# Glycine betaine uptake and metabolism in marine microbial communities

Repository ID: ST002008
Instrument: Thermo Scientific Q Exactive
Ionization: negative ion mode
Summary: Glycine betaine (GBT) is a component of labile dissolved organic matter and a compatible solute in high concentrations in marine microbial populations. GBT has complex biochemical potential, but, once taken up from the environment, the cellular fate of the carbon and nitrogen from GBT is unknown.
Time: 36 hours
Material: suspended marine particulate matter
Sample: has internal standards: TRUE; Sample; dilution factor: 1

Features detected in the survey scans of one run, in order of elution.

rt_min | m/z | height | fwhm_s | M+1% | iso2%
5.30 | 111.0553 | 5.8e5 | 4 | - | -
5.30 | 105.0447 | 5.0e5 | 9 | - | -
5.30 | 123.0554 | 4.7e5 | 8 | - | -
5.30 | 65.9972 | 4.5e5 | 18 | - | -
5.30 | 81.0446 | 4.2e5 | 12 | - | -
5.30 | 99.0189 | 4.1e5 | 7 | - | -
5.30 | 171.0668 | 3.8e5 | 14 | - | -
5.30 | 97.0396 | 3.0e5 | 13 | - | -
5.32 | 134.0351 | 4.8e5 | 9 | - | -
5.32 | 131.0353 | 4.3e5 | 13 | - | -
5.32 | 134.0714 | 2.3e5 | 12 | - | -
5.32 | 173.0825 | 2.2e5 | 10 | - | -
5.32 | 162.0777 | 1.8e5 | 7 | - | -
5.32 | 117.0183 | 1.6e5 | 8 | - | -
5.35 | 120.0557 | 7.0e5 | 9 | - | -
5.35 | 133.0510 | 6.2e5 | 9 | - | -
5.35 | 95.0240 | 4.2e5 | 11 | - | -
5.35 | 186.0780 | 4.0e5 | 10 | - | -
5.35 | 94.0286 | 2.3e5 | 12 | - | -
5.35 | 108.0192 | 2.3e5 | 9 | - | -
5.35 | 69.0082 | 2.2e5 | 12 | - | -
5.38 | 61.0269 | 3.2e5 | 21 | - | -
5.38 | 146.9651 | 1.3e5 | 7 | - | -
5.41 | 60.9566 | 3.5e5 | 31 | - | -
5.41 | 194.9054 | 2.2e5 | 73 | - | -
5.41 | 90.9702 | 1.0e5 | 6 | - | -
5.43 | 199.0365 | 1.3e5 | 23 | - | -
5.43 | 87.0076 | 9.7e4 | 9 | - | -
5.45 | 61.0359 | 3.4e5 | 12 | - | -
5.45 | 88.0028 | 1.0e5 | 10 | - | -
5.46 | 166.9567 | 1.1e5 | 10 | - | -
5.49 | 239.1400 | 1.7e5 | 39 | - | -
5.49 | 111.0188 | 9.0e4 | 7 | - | -
5.51 | 188.9389 | 1.9e5 | 15 | - | -
5.51 | 135.0435 | 1.2e5 | 8 | - | -
5.53 | 249.9768 | 7.9e5 | 489 | - | -
5.53 | 91.0290 | 6.4e5 | 11 | - | -
5.53 | 60.9737 | 2.0e5 | 20 | - | -
5.53 | 96.0556 | 1.6e5 | 14 | - | -
5.53 | 115.0390 | 1.4e5 | 65 | - | -
